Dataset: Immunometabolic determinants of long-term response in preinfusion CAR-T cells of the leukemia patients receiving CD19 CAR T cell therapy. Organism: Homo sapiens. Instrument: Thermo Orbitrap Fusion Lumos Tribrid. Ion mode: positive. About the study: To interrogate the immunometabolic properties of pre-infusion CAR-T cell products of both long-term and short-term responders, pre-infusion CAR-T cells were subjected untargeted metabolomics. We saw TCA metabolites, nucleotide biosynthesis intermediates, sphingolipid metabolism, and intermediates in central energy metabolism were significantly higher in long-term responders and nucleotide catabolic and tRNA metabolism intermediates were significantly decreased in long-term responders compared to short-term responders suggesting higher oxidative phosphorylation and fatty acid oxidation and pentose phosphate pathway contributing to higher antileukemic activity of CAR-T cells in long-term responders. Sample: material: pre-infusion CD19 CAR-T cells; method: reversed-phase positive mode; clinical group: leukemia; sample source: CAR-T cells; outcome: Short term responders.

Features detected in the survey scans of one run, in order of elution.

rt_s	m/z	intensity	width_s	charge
686	136.0868	1.4e6	8	-
688	564.6444	2.2e5	8	-
689	758.2219	5.5e5	13	1
689	929.2087	1.9e5	14	-
689	889.7717	1.7e5	8	-
689	136.0617	1.5e6	40	-
689	112.0868	9.4e5	3	-
689	454.4257	1.8e5	3	-
689	864.7658	1.7e5	20	-
690	124.0523	3.9e5	17	-
691	761.2207	1.9e5	15	-
692	178.2854	3.5e5	2	-
692	111.0915	7.6e5	4	-
692	124.0892	2.7e5	8	-
695	136.0868	1.2e6	3	1
695	136.0617	1.4e6	6	-
696	178.2839	5.9e5	2	-
697	136.0868	1.3e6	2	-
697	429.0889	3.2e5	5	1
697	1060.7840	1.7e5	5	-
698	355.0701	6.2e5	5	-
698	371.1013	4.4e5	8	-
698	124.0523	3.6e5	2	-
698	445.1203	3.5e5	5	1
699	895.7357	2.1e5	3	-
700	136.0868	1.1e6	3	-
701	884.1789	4.5e5	31	-
701	352.3395	3.5e5	6	-
701	202.0887	2.4e5	6	-
701	927.1976	1.9e5	16	-
701	132.0555	1.7e5	10	-
703	121.0634	4.5e5	4	-
703	135.0790	4.3e5	4	-
703	183.0878	3.3e5	8	-
703	125.0840	2.7e5	6	-
703	141.9586	2.2e5	3	-
703	128.0817	6.1e5	2	-
703	156.0767	4.9e5	3	-
703	203.1039	3.7e5	3	-
703	195.0877	3.5e5	3	-
703	169.1083	1.9e5	5	-
703	242.1150	1.8e5	4	-
704	882.8093	5.7e5	23	-
704	886.7555	5.0e5	6	-
704	736.5433	4.6e5	6	-
704	928.7066	4.5e5	13	-
704	823.7583	3.0e5	19	-
704	839.6487	2.7e5	22	-
704	1038.7715	2.5e5	11	-
704	895.7353	2.5e5	3	-
704	780.3877	2.3e5	43	-
704	891.7837	2.0e5	19	-
704	889.7704	1.9e5	8	-
704	486.4526	1.7e5	6	-
705	880.7969	1.2e6	31	-
705	949.7159	6.4e5	13	2
705	906.1918	5.8e5	19	-
705	1015.7546	4.2e5	17	2
705	852.7942	2.3e5	23	-
705	1060.7851	2.1e5	8	-
705	973.2342	2.0e5	23	-
705	995.2475	1.7e5	14	-
705	178.2856	8.4e5	3	-
705	993.7419	5.4e5	16	-
705	338.3420	3.5e5	40	1
705	862.1657	3.2e5	42	-
705	893.7981	2.9e5	11	-
705	817.6385	2.3e5	4	-
705	820.7396	2.2e5	16	1
705	309.2790	1.7e5	42	-
706	124.0523	5.1e5	9	-
706	883.6769	4.8e5	42	-
706	951.2215	1.8e5	20	-
706	133.0759	1.7e5	10	-
707	905.6899	5.5e5	37	1
707	950.7192	4.2e5	18	-
707	591.4986	2.8e5	15	-
707	741.6436	2.0e5	29	-
708	565.5670	8.6e5	11	-
708	927.7033	7.4e5	11	-
708	994.7457	3.8e5	23	-
708	861.6637	3.2e5	23	-
708	1060.2828	3.0e5	18	-
708	1058.9159	2.9e5	3	-
708	768.6690	2.7e5	12	1
708	1103.8066	2.3e5	3	-
708	939.8056	2.0e5	13	-
709	139.0743	3.6e5	4	-
709	579.5311	2.4e5	21	-
709	766.6558	6.2e5	20	-
710	128.1182	5.9e5	5	-
711	566.5702	3.1e5	17	-
711	822.7548	4.6e5	17	-
711	932.7943	3.7e5	12	-
711	1014.8895	2.8e5	13	1
711	884.6806	2.7e5	25	-
711	926.8366	2.7e5	13	-
711	1059.7811	2.6e5	17	-
711	950.8039	1.9e5	13	-
711	904.7617	1.8e5	14	-
711	706.3692	1.7e5	31	-
711	1074.3031	1.7e5	44	-
712	902.8158	1.5e6	12	1
712	537.5358	1.5e6	11	1
712	850.7841	1.4e6	12	1
712	900.8014	1.3e6	13	1
712	910.8064	1.0e6	13	1
712	887.7670	9.8e5	13	1
712	865.7851	8.7e5	13	1
712	904.8300	8.6e5	13	1
712	928.2048	7.1e5	30	-
712	881.8002	7.0e5	30	-
712	551.5037	6.2e5	13	1
712	971.7290	5.9e5	32	2
712	725.7883	5.9e5	6	-
712	357.1473	5.5e5	7	-
712	846.7547	5.3e5	12	1
712	619.5295	5.2e5	11	1
712	867.5441	4.6e5	6	1
712	908.7887	4.4e5	14	1
712	890.7798	4.4e5	12	-
712	906.7737	4.3e5	13	1
712	740.6407	4.3e5	6	-
712	617.5141	4.0e5	6	1
712	934.8065	4.0e5	16	1
712	699.5962	3.8e5	4	1
712	549.4881	3.8e5	8	-
712	1037.7682	3.7e5	14	2
712	936.8211	3.7e5	13	1
712	708.7810	3.6e5	14	-
712	938.8012	3.4e5	9	-
712	857.7596	3.4e5	4	1
712	792.6714	3.2e5	12	1
712	593.5144	3.2e5	13	1
712	921.8245	3.1e5	12	1
712	794.6856	3.0e5	13	1
712	923.8377	3.0e5	14	1
712	897.7514	3.0e5	6	-
712	467.3733	2.6e5	6	-
712	883.7721	2.5e5	13	-
712	883.8148	2.5e5	13	-
712	931.7949	2.5e5	9	-
712	660.6294	2.5e5	10	-
712	865.5292	2.3e5	11	-
712	1081.7940	2.3e5	15	2
712	873.7552	2.2e5	12	-
712	864.7663	1.7e5	11	-
712	883.1713	1.7e5	13	-
713	575.5037	1.4e6	16	1
713	601.5196	1.1e6	17	1
713	178.2829	9.8e5	5	-
713	885.7521	7.0e5	14	-
713	994.2436	6.7e5	5	-
713	892.7953	4.9e5	19	-
713	767.6590	4.1e5	14	-
713	970.8639	3.6e5	12	1
713	929.7414	3.4e5	8	-
713	871.7375	3.0e5	4	-
713	884.7862	2.8e5	13	1
713	914.7497	2.8e5	9	-
713	924.7915	2.7e5	11	1
713	493.3891	2.7e5	13	-
713	927.8406	2.7e5	9	1
713	917.7710	2.3e5	10	-
713	824.7675	2.2e5	13	-
713	898.7860	2.1e5	5	-
713	559.5177	2.0e5	11	-
713	872.7711	1.9e5	13	-
713	918.8118	1.8e5	15	-
713	840.5220	1.7e5	4	-
713	1059.9199	1.7e5	19	-
713	952.8201	1.7e5	7	-
713	612.1832	2.5e5	16	-
713	922.7699	1.7e5	11	-
714	940.7650	1.9e5	9	-
715	916.7658	7.0e5	9	-
715	131.0814	3.6e5	5	-
715	158.0923	3.1e5	8	-
715	943.7567	2.7e5	8	1
715	119.0815	2.3e5	14	-
715	812.5203	2.0e5	7	-
715	837.6169	1.9e5	12	-
715	955.7564	1.8e5	7	1
715	107.9667	5.4e5	14	-
715	685.2045	1.9e5	20	-
716	790.5384	7.7e5	9	1
716	827.5993	7.6e5	12	-
716	178.2862	6.8e5	6	-
716	879.7417	6.4e5	9	1
716	881.7558	6.4e5	9	1
716	610.1845	6.3e5	17	1
716	812.6720	5.7e5	9	-
716	775.6041	4.7e5	12	-
716	776.6060	4.1e5	6	-
716	941.7770	3.4e5	9	1
716	911.7297	3.0e5	5	1
716	822.5612	3.0e5	11	-
716	903.7285	2.9e5	6	-
716	855.7437	2.8e5	10	-
716	830.5679	2.7e5	9	-
